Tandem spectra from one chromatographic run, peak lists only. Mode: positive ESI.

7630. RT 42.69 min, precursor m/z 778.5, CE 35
TALL (> 50 %) at m/z 534.9 518.2 500.1 334.5.
MEDIUM (10–50 %) at m/z 595.7 500.8.

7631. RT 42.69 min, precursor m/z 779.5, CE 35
TALL (> 50 %) at m/z 518.3 500.4.
MEDIUM (10–50 %) at m/z 519.6 501.2.
SHORT (≤ 10 %) at m/z 595.9 595.0.

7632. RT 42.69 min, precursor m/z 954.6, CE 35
TALL (> 50 %) at m/z 936.5 792.5.
MEDIUM (10–50 %) at m/z 947.4 761.4 698.4 682.3 675.3 613.7 417.3.

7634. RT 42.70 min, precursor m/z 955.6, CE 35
TALL (> 50 %) at m/z 927.8 677.2 613.1.
MEDIUM (10–50 %) at m/z 850.1 631.0 614.3 429.3.

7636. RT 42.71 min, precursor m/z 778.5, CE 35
TALL (> 50 %) at m/z 518.1 500.4.
MEDIUM (10–50 %) at m/z 697.6 595.4 441.3.
SHORT (≤ 10 %) at m/z 615.3.

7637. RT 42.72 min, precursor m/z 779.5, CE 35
TALL (> 50 %) at m/z 500.3.
MEDIUM (10–50 %) at m/z 595.5 519.2 518.3 501.4.
SHORT (≤ 10 %) at m/z 761.2 585.4 582.4 517.7 244.0.

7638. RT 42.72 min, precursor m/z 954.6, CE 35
TALL (> 50 %) at m/z 896.8 793.2 676.1 607.1 501.3.

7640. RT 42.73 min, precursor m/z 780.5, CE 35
TALL (> 50 %) at m/z 502.5 501.4.
MEDIUM (10–50 %) at m/z 762.5 639.1 625.6 520.6 519.5 518.7 500.2 353.0 323.1.
SHORT (≤ 10 %) at m/z 744.1 720.7 616.3 518.1 455.0 445.2.

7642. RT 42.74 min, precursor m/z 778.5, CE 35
TALL (> 50 %) at m/z 518.4 500.4.
MEDIUM (10–50 %) at m/z 441.0.
SHORT (≤ 10 %) at m/z 760.2 507.1.

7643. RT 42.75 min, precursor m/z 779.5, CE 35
TALL (> 50 %) at m/z 501.5 500.4.
MEDIUM (10–50 %) at m/z 519.6 518.4.
SHORT (≤ 10 %) at m/z 638.4 599.3 595.8.

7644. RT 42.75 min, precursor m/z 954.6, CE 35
TALL (> 50 %) at m/z 613.6 557.5.
MEDIUM (10–50 %) at m/z 894.6 792.3 675.6 331.3.

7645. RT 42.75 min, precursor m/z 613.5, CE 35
TALL (> 50 %) at m/z 595.4 521.5.
MEDIUM (10–50 %) at m/z 557.4 539.4 503.4 489.4 335.3.
SHORT (≤ 10 %) at m/z 577.4 559.5 543.5 531.3 529.3 517.5 515.4 487.4 475.4 448.2 437.4 419.2 397.3 387.5 383.4 369.4 355.2 349.3 341.3 339.3 337.2 333.4 327.3 325.4 317.3 309.3 259.3 241.4 213.4.

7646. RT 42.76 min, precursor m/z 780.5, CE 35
TALL (> 50 %) at m/z 520.5 519.3 501.3.
MEDIUM (10–50 %) at m/z 608.4 598.8 595.5 518.4 502.4 500.2 474.2.
SHORT (≤ 10 %) at m/z 639.4 457.2 455.4 383.0.

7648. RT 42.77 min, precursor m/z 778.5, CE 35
TALL (> 50 %) at m/z 518.4 500.3.
MEDIUM (10–50 %) at m/z 760.6 759.1 606.5 595.5 585.1 517.2 436.4.
SHORT (≤ 10 %) at m/z 515.9.

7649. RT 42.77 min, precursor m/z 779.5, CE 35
TALL (> 50 %) at m/z 500.4.
MEDIUM (10–50 %) at m/z 518.3 501.4.
SHORT (≤ 10 %) at m/z 719.2 701.6 519.3 317.4.

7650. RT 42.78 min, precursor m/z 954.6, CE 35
TALL (> 50 %) at m/z 815.3 674.4 471.4.
MEDIUM (10–50 %) at m/z 841.7 613.5 308.5.
SHORT (≤ 10 %) at m/z 676.5.

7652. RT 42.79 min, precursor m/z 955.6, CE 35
TALL (> 50 %) at m/z 937.6 771.6 349.2.
MEDIUM (10–50 %) at m/z 884.3.

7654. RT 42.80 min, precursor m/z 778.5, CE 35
TALL (> 50 %) at m/z 518.5 500.3.
MEDIUM (10–50 %) at m/z 516.4 317.5.
SHORT (≤ 10 %) at m/z 441.5 395.5.

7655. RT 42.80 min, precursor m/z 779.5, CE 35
TALL (> 50 %) at m/z 500.4.
MEDIUM (10–50 %) at m/z 519.2 518.2 501.4.
SHORT (≤ 10 %) at m/z 616.4 596.2 595.3 521.3 354.4.

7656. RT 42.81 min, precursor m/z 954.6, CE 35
TALL (> 50 %) at m/z 852.4 613.6 335.4.
MEDIUM (10–50 %) at m/z 808.3 698.1.

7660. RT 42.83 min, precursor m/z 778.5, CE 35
TALL (> 50 %) at m/z 518.4 500.5.
MEDIUM (10–50 %) at m/z 758.8 291.1.
SHORT (≤ 10 %) at m/z 442.3.

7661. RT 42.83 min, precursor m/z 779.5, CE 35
TALL (> 50 %) at m/z 518.3 500.4.
MEDIUM (10–50 %) at m/z 519.4 501.4.
SHORT (≤ 10 %) at m/z 760.5 596.4 595.3 484.5 355.4 299.3 258.4.

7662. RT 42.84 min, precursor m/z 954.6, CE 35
TALL (> 50 %) at m/z 704.0.
MEDIUM (10–50 %) at m/z 933.6 894.9 792.6 613.2.

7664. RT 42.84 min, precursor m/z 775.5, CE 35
TALL (> 50 %) at m/z 613.4.
MEDIUM (10–50 %) at m/z 757.4 739.5 703.6 607.1.
SHORT (≤ 10 %) at m/z 753.5 721.5 671.5 665.8 653.0 647.7 616.5 614.4 611.5 593.5 569.7 551.3 525.3 515.6 497.6 389.6 380.1.

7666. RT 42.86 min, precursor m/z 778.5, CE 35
TALL (> 50 %) at m/z 518.3 500.3.
SHORT (≤ 10 %) at m/z 595.4 525.5 377.7.

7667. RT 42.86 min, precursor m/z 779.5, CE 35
TALL (> 50 %) at m/z 518.5 500.3.
MEDIUM (10–50 %) at m/z 501.4 331.4.
SHORT (≤ 10 %) at m/z 596.5 595.5 519.3 393.1 307.5 275.4.

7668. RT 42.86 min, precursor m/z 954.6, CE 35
TALL (> 50 %) at m/z 659.4 595.3 471.4.
MEDIUM (10–50 %) at m/z 936.2 922.9 613.7 335.3 303.9.

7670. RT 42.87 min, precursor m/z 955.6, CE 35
TALL (> 50 %) at m/z 937.1 614.1.
MEDIUM (10–50 %) at m/z 919.5 895.5 677.5 616.1 463.8.

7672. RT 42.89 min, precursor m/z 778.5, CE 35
TALL (> 50 %) at m/z 500.3.
MEDIUM (10–50 %) at m/z 595.4 518.4 499.6.

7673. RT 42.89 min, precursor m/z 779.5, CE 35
TALL (> 50 %) at m/z 518.3 500.4.
MEDIUM (10–50 %) at m/z 595.4 519.4 501.3.
SHORT (≤ 10 %) at m/z 632.1 596.4 561.4 441.4 319.2.

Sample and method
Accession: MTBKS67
